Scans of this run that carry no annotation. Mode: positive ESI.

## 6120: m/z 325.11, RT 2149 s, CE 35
m/z  相対強度
268.14  100
269.15  21
288.83  15
162.87  5
307.04  4
270.89  4
212.10  3

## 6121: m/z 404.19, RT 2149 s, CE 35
m/z  相対強度
196.99  100
358.99  65
358.33  12

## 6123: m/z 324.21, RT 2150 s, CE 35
m/z  相対強度
268.14  100
212.05  3

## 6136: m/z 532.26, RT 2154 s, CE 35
m/z  相対強度
514.24  100
514.89  86
385.13  80
403.27  72
382.46  47
178.93  35
265.11  34
427.03  30
457.31  27
496.01  20
461.36  18
282.33  17
294.57  16
352.41  14
370.35  13
487.48  13
250.88  12
161.98  9
401.33  9
503.40  9
239.10  8
295.22  8
296.18  7
246.32  6
314.28  6
397.96  6
321.16  6
336.37  5
443.09  5
189.30  5
287.17  5
171.93  5
371.12  5
416.15  5
488.39  4
466.29  4

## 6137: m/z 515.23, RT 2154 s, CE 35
m/z  相対強度
319.20  100
450.92  87
335.21  78
506.15  73
496.99  63
191.29  47
479.21  47
323.02  45
210.80  40
469.27  34
375.33  33
352.95  33
381.24  25
439.55  25
366.36  24
175.15  24
467.33  22
471.48  21
297.54  20
400.23  20
221.01  18
174.30  18
157.02  16
436.72  15
313.22  13
383.43  12
368.91  12
228.79  9
356.15  8
231.10  8
433.27  8
425.79  7

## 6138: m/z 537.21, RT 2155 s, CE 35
m/z  相対強度
405.27  100
406.27  6

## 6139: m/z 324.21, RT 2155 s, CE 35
m/z  相対強度
268.14  100
212.10  4

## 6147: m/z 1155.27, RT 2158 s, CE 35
m/z  相対強度
877.03  100
577.00  91
867.05  55
409.26  35
1029.18  30
450.98  26
579.11  25
865.76  23
984.63  22
449.56  21
1136.38  21
715.03  21
435.18  19
558.98  19
433.09  18
985.29  18
619.05  17
561.19  17
586.83  17
713.07  15
865.12  15
405.18  15
823.27  14
1064.33  13
469.30  12
1003.22  12
452.89  11
407.28  11
601.23  10
737.16  9
719.54  9
517.15  9
699.59  8
859.22  8
569.33  8
863.37  8

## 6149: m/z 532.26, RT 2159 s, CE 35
m/z  相対強度
403.18  100
179.01  67
514.24  66
385.34  62
514.99  33
162.01  20
426.29  20
457.30  19
427.09  17
282.36  14
274.19  10
265.14  10
207.22  9
382.22  9
382.84  8
239.15  8
472.28  8
465.22  7
308.08  6
450.42  5
353.49  4
461.04  4
334.98  4
496.18  4
223.01  3
241.10  3
323.11  3
522.94  3
439.46  3
390.51  2
299.17  2
196.38  2
174.16  2
442.20  2
300.06  2

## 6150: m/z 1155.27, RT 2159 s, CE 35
m/z  相対強度
577.11  100
867.07  40
559.04  39
864.88  34
985.26  34
579.08  25
1003.13  22
877.14  22
1029.14  21
1137.05  20
541.09  14
450.99  14
453.09  13
714.90  12
846.69  12
407.31  12
409.16  11
559.92  11
865.49  11
878.31  11
739.09  10
1138.37  10
695.08  10
909.24  10
679.43  10
411.15  10
986.26  9
517.51  9
967.26  7
379.35  7
737.46  7
859.11  7
437.22  6
587.13  6
447.39  6
841.12  6

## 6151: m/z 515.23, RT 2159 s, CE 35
m/z  相対強度
497.11  100
335.04  47
477.08  45
381.01  34
469.21  29
498.44  21
372.24  16
452.55  15
395.24  13
295.44  12
374.23  12
427.19  10
457.29  10
409.23  10
479.36  9
323.09  9
353.28  9
349.11  9
294.50  8
473.82  6
415.47  5
373.42  5
216.13  5
308.88  5
348.13  5

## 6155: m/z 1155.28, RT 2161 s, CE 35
m/z  相対強度
577.03  100
578.83  61
876.60  27
864.94  22
867.02  22
1029.23  20
985.29  17
697.12  17
859.23  15
1003.31  15
984.60  14
517.41  13
739.03  13
539.16  12
559.16  12
661.32  11
433.28  11
961.86  11
877.25  11
1004.68  10
1002.56  10
847.07  10
863.24  10
535.05  9
411.18  9
1155.25  9
543.04  9
589.16  9
696.31  9
407.31  8
560.17  8
845.18  8
417.22  8
983.00  7
679.49  7
409.28  7

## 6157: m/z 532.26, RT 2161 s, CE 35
m/z  相対強度
514.19  100
403.26  92
178.95  72
385.15  62
308.16  23
514.96  22
382.71  14
457.45  14
161.79  13
294.99  12
471.22  11
239.14  10
206.80  10
426.62  9
311.25  9
367.21  8
496.24  8
505.06  8
439.21  8
300.07  7
216.96  7
257.20  7
317.19  7
461.18  6
402.65  6
282.46  5
416.49  5
289.15  5
370.13  4
371.41  4
376.06  4
238.28  4
329.10  4
400.27  4
334.88  3
287.11  3

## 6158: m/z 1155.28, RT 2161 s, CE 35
m/z  相対強度
867.14  100
577.16  98
1003.19  57
579.08  48
1029.04  48
865.12  47
1137.21  45
877.10  39
408.94  37
866.47  34
407.10  34
695.06  28
739.02  25
450.92  22
859.25  21
715.19  21
559.32  21
535.05  20
985.17  19
449.27  17
741.13  13
679.20  13
909.03  11
842.27  10
833.09  10
357.27  10
433.23  9
1138.23  9
427.21  9
713.26  9
569.31  9
547.04  8
411.31  8
452.76  8
451.53  8
423.11  8

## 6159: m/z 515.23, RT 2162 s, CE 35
m/z  相対強度
497.32  100
424.73  97
477.09  95
417.19  83
429.69  74
479.00  70
335.07  68
353.07  60
494.91  56
405.12  44
498.15  40
435.07  38
383.38  38
255.88  35
279.22  28
227.02  26
485.47  26
359.39  24
369.15  22
398.30  21
440.46  20
409.27  20
459.35  20
455.09  19
337.31  19
486.09  18
487.47  16
364.05  16
271.03  15
451.17  14
317.10  14
414.09  11
258.80  11
468.72  8
402.30  6

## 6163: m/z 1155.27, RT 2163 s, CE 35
m/z  相対強度
985.22  100
577.01  95
557.21  74
1028.90  68
877.11  67
865.16  53
867.06  51
697.10  47
579.20  46
1070.40  39
559.17  38
1136.04  37
534.89  36
1137.15  34
875.81  26
451.18  26
409.10  25
973.33  24
713.26  23
1003.23  23
365.10  23
679.34  21
427.23  20
822.98  19
787.58  19
809.45  18
407.22  17
987.34  16
741.46  15
695.42  14
832.20  13
984.06  13
453.32  13
1078.72  12
586.85  12
376.56  11

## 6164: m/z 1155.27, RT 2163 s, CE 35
m/z  相対強度
867.15  100
577.21  93
1029.22  51
985.21  51
579.11  37
877.14  34
865.22  22
1137.12  21
425.08  20
409.25  19
407.01  19
859.18  19
695.24  17
1003.11  16
715.33  15
679.12  12
558.87  12
878.09  10
697.22  10
713.33  9
910.35  9
559.85  8
451.08  8
561.13  8
986.15  8
517.21  7
868.18  7
449.24  7
542.42  7
395.14  7
888.98  6
741.93  6
942.86  6
415.06  6
541.37  6
570.72  5

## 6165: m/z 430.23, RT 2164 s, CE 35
m/z  相対強度
251.00  100
325.08  49
162.73  40
250.40  32
412.65  30
144.90  18
324.36  6
288.81  5
411.80  4
126.95  2

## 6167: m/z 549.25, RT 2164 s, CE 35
m/z  相対強度
387.16  100
207.17  52
369.17  32
540.70  22
530.81  21
309.26  19
368.49  17
224.92  16
539.79  13
310.32  13
459.28  11
511.27  8
161.11  8
426.42  8
381.26  7
479.37  7
428.91  7
413.08  6
451.24  6
532.65  6
513.38  6
433.74  6
301.01  5
531.45  5
230.78  5
281.46  4
335.22  4
349.12  4
484.71  4
191.21  4
232.89  4
338.36  4
388.29  3
431.14  3
391.03  3
386.52  3

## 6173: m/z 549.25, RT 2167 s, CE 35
m/z  相対強度
387.08  100
207.09  68
531.06  41
224.85  21
487.33  19
369.19  14
189.03  12
451.16  10
503.25  10
415.30  8
309.37  7
368.19  7
455.77  6
505.23  5
389.08  5
299.09  5
406.08  4
539.76  4
310.20  4
267.28  4
375.14  4
234.13  4
401.61  4
531.98  4
220.58  4
481.88  4
316.21  3
212.95  3
476.37  3
344.08  3
305.02  3
460.50  3
254.75  3
529.54  3
489.05  3
400.24  2

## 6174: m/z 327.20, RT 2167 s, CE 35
m/z  相対強度
132.95  100
176.93  46
220.96  19
239.12  19
283.13  16
309.10  14
250.86  8
265.07  4
195.15  3

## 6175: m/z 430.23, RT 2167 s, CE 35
m/z  相対強度
250.80  100
325.02  38
162.85  31
412.47  18
144.92  13
288.99  6
413.29  4
411.35  3
126.92  3
270.90  3

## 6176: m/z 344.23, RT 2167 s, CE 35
m/z  相対強度
327.21  100

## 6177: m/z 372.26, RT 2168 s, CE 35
m/z  相対強度
327.23  100

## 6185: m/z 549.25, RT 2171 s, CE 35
m/z  相対強度
207.06  100
387.12  65
530.98  26
369.01  24
224.66  19
503.27  16
386.42  14
530.14  10
309.36  8
189.12  7
488.66  6
505.30  5
473.59  5
310.47  5
455.27  5
485.75  4
533.63  4
171.18  4
528.69  3
459.08  3
347.32  3
324.81  3
532.17  3
201.16  3
414.91  3
271.24  3
506.68  3
422.97  2
451.31  2
464.20  2

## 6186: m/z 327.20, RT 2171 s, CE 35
m/z  相対強度
132.92  100
177.05  48
221.03  25
239.15  22
283.23  17
309.20  12
250.90  8
265.13  4
130.85  3
195.06  2

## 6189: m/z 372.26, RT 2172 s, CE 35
m/z  相対強度
327.17  100

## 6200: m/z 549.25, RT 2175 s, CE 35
m/z  相対強度
386.70  100
532.10  78
460.12  68
541.13  67
207.13  63
208.06  62
313.14  39
505.52  38
420.65  35
189.93  31
225.92  29
348.88  29
486.07  28
255.03  27
536.22  26
503.69  23
510.38  23
473.44  23
323.72  23
521.28  23
523.20  22
369.11  21
370.20  21
387.37  20
166.06  19
224.95  19
308.29  18
388.06  18
513.79  18
421.25  17
196.16  15
311.37  14
520.35  13
411.07  10
345.46  10
512.77  10

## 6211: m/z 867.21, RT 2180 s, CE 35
m/z  相対強度
577.93  100
716.09  60
578.96  44
579.98  35
698.19  28
408.20  24
576.93  23
699.04  22
409.19  21
407.16  20
424.99  19
425.93  19
289.08  18
427.10  18
410.20  17
397.33  17
428.16  15
717.59  15
559.10  15
697.08  15
716.94  15
715.21  14
560.09  14
590.27  12
518.19  12
438.29  12
536.19  11
700.19  11
517.19  11
572.24  10
621.78  10
450.23  10
591.09  10
742.10  10
411.24  10
537.12  10

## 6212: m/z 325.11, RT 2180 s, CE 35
m/z  相対強度
268.13  100
269.13  22
288.82  13
212.11  4
271.04  4
307.16  2

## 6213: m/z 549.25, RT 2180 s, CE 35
m/z  相対強度
532.24  100
208.15  70
531.17  69
460.17  67
369.99  61
533.15  49
388.00  44
474.18  41
407.02  41
525.73  39
207.24  27
446.29  25
431.40  25
458.09  23
232.31  21
289.33  20
311.14  19
505.14  19
329.37  19
176.90  18
170.20  17
291.07  17
456.09  17
300.04  16
352.18  16
226.04  14
459.54  13
297.28  12
419.41  12
504.35  11
350.13  11
368.99  11
526.76  10
415.95  9
255.19  9
301.31  9

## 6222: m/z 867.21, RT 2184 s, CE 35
m/z  相対強度
578.08  100
579.03  47
580.08  47
577.00  44
698.12  38
716.12  30
409.20  25
408.13  22
410.19  22
426.12  21
407.13  19
425.02  18
398.22  18
427.08  17
560.06  16
559.16  16
699.30  16
286.86  15
536.15  14
717.11  14
428.17  14
581.26  13
397.19  13
289.02  12
275.13  11
452.13  10
290.09  10
742.18  10
590.17  9
697.08  9
543.18  8
437.16  8
700.12  7
449.11  7
715.13  7
517.25  7

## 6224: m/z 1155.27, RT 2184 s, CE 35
m/z  相対強度
1136.21  100
419.09  78
867.14  68
866.25  67
1029.28  67
577.07  67
695.30  62
713.41  60
810.45  58
983.30  56
579.26  55
863.10  54
431.24  53
1118.70  52
992.46  47
409.05  47
363.56  47
530.08  46
699.43  42
1001.98  40
822.01  39
1002.94  37
450.80  36
711.09  36
556.94  35
841.41  35
865.11  34
706.95  34
353.54  31
876.34  28
589.29  26
890.14  25
1078.12  24
558.95  24
847.17  23
407.19  23

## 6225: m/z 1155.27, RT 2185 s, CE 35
m/z  相対強度
577.09  100
867.27  62
579.10  46
985.28  13
865.10  12
409.20  11
578.02  10
868.71  8
1002.81  8
866.33  8
541.21  7
451.34  7
409.84  6
559.35  6
695.72  6
713.30  6
678.86  6
387.32  5
967.06  4
868.05  4
427.03  4
534.62  4
379.45  4
889.08  4
1119.21  4
453.13  3
741.18  3
377.26  3
715.57  2

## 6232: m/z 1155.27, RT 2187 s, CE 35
m/z  相対強度
577.14  100
1002.78  83
876.83  61
734.20  58
698.11  48
601.48  47
719.87  44
711.00  39
866.00  38
559.14  37
859.50  32
576.04  31
409.26  30
867.32  30
985.08  30
695.14  28
841.36  28
846.84  23
849.32  21
858.25  20
450.90  20
975.78  20
484.17  20
828.08  19
992.09  19
578.98  18
391.39  17
552.89  16
517.32  15
1029.07  14
452.87  13
863.99  13
405.11  12
406.91  11
1136.73  10
865.12  10

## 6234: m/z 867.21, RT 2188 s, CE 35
m/z  相対強度
578.02  100
578.99  59
577.00  51
716.27  36
698.15  31
409.16  29
580.11  27
741.82  25
560.08  25
715.54  23
426.01  21
408.21  20
407.21  20
425.05  19
398.22  19
410.18  18
850.12  17
699.18  17
559.20  17
717.15  16
590.53  15
581.15  14
397.20  14
518.21  14
699.92  14
451.39  14
427.07  13
438.00  13
536.18  12
452.29  11
287.18  11
592.15  10
517.19  9
561.04  9
289.21  9
591.24  9

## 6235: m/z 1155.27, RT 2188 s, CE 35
m/z  相対強度
577.06  100
867.06  56
579.04  44
864.97  15
1003.11  14
876.90  14
424.93  12
740.98  11
715.04  10
559.08  10
409.13  9
864.15  9
967.31  9
452.78  6
1003.95  6
432.99  6
541.41  5
427.23  5
667.92  5
695.21  5
985.48  4
846.72  4
452.06  4
866.08  4
993.40  4
535.33  4
873.15  3
707.38  3
849.17  3
823.11  3
379.44  3
678.06  3
1137.09  3
572.80  3
588.75  3
438.34  3

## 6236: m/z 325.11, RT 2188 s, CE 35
m/z  相対強度
268.13  100
269.14  19
289.01  11
306.97  3
212.07  3
271.02  3

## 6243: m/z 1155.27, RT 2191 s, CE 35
m/z  相対強度
867.28  100
579.25  57
984.21  47
987.75  46
865.63  44
408.47  43
1136.40  40
560.94  36
577.07  35
670.15  34
535.29  32
696.99  29
409.27  28
713.99  28
965.42  26
696.28  25
1117.76  23
569.42  20
966.21  20
845.38  19
338.56  19
425.08  18
797.38  18
558.01  17
674.42  16
823.30  15
536.06  15
849.37  14
683.79  13
864.57  13
985.35  12
720.32  11
1001.06  10
741.44  10
533.31  10
714.66  10

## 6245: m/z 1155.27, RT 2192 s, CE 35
m/z  相対強度
577.02  100
867.06  93
579.10  31
865.09  27
985.18  13
1003.11  11
451.09  10
424.99  9
1137.27  9
589.16  8
396.99  7
409.00  7
679.10  6
909.03  6
453.12  6
741.33  5
986.29  5
407.25  5
715.19  5
868.28  4
1029.10  4
859.60  4
559.25  4
553.30  4
323.09  4
713.27  4
587.11  4
714.24  4
967.05  4
696.95  3
876.88  3
377.39  3
426.96  3
849.15  3
461.46  3
531.29  3

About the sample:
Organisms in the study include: Daucus carota, Capsicum annuum, Malus pumila, Brassica oleracea var. italica
Acquired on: LTQ-FT (Thermo Fisher Scientific)
Run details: organism: Malus pumila; tissue: fruit; isolate: KDRI2022_SE62_KP001
Title: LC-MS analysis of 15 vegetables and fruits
